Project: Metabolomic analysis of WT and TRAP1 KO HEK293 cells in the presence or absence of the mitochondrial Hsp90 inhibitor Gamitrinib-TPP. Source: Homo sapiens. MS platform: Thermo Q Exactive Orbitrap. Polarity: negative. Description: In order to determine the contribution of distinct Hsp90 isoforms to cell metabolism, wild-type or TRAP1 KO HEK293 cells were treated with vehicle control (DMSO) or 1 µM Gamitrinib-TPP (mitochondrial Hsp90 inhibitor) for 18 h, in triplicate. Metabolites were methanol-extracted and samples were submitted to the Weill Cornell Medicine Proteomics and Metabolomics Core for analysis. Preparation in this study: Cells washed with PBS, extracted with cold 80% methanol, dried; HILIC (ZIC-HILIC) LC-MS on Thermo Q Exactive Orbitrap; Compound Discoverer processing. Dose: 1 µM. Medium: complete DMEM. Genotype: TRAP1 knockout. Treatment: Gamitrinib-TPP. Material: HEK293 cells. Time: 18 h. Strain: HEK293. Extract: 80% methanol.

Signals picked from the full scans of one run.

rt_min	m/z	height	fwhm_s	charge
16.16	289.010	1.0e5	14	2
16.16	402.995	4.6e4	17	-
16.16	300.001	3.9e4	13	-
16.16	622.997	2.7e4	13	-
16.16	410.877	2.6e4	12	-
16.18	119.039	2.9e4	22	-
16.20	175.025	2.9e4	18	-
16.20	411.090	2.3e4	28	-
16.23	132.954	3.5e4	275	-
16.23	270.006	2.4e4	8	-
16.25	126.056	1.5e5	44	-
16.25	376.100	5.0e4	14	-
16.25	102.031	2.5e4	18	-
16.25	82.066	2.3e4	9	-
16.27	116.026	5.5e4	13	-
16.27	230.013	5.0e4	16	-
16.27	206.030	4.1e4	25	-
16.27	91.030	3.9e4	59	-
16.27	136.015	3.7e4	163	-
16.27	160.044	3.2e4	22	-
16.27	111.031	2.6e4	62	-
16.27	180.030	2.3e4	20	-
16.27	93.029	2.3e4	8	-
16.29	408.892	5.1e4	84	-
16.29	140.994	3.6e4	158	-
16.29	155.021	2.4e4	13	-
16.31	220.887	2.7e4	80	-
16.34	190.015	3.7e4	283	-
16.34	99.028	2.6e4	24	-
16.36	362.084	2.4e4	9	-
16.38	216.013	3.0e4	245	-
16.38	429.063	3.0e4	21	-
16.44	241.086	1.6e5	32	-
16.44	347.060	7.4e4	26	-
16.44	313.186	7.4e4	24	-
16.44	385.016	5.1e4	26	-
16.44	172.965	2.6e4	22	-
16.44	254.929	2.4e4	39	-
16.44	155.010	2.2e4	26	-
16.47	203.057	6.2e4	30	-
